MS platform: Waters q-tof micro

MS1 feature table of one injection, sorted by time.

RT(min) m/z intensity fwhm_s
7.62 221.226 1.9e3 3
7.62 1143.365 1.8e3 2
7.62 849.697 1.5e3 2
7.64 735.552 2.5e3 3
7.64 946.786 1.9e3 5
7.64 1009.842 1.8e3 3
7.64 719.574 9.2e3 2
7.64 735.545 2.2e3 3
7.64 917.701 1.8e3 6
7.65 930.790 8.4e3 3
7.65 1008.846 2.5e3 1
7.65 932.809 2.0e3 2
7.65 958.806 1.4e3 2
7.66 663.454 9.8e3 12
7.66 592.518 2.6e3 2
7.67 998.817 3.4e3 3
7.67 1034.850 1.9e3 3
7.68 876.723 1.5e3 2
7.69 549.487 1.5e3 8
7.69 326.379 1.3e3 6
7.69 604.540 3.3e3 3
7.69 790.563 1.9e3 5
7.69 951.804 1.4e3 2
7.69 575.504 6.8e3 7
7.69 603.535 5.2e3 7
7.69 836.754 4.0e3 3
7.69 977.767 1.5e3 2
7.70 815.653 6.7e3 3
7.70 868.683 2.9e3 1
7.70 859.757 2.0e3 5
7.70 972.805 5.2e3 2
7.70 850.780 2.3e3 5
7.70 577.517 3.7e3 6
7.70 894.709 2.8e3 1
7.70 601.522 2.7e3 5
7.70 998.860 1.4e3 4
7.71 773.665 9.8e3 3
7.71 1000.832 8.0e3 3
7.71 789.634 3.4e3 2
7.71 809.733 3.0e3 3
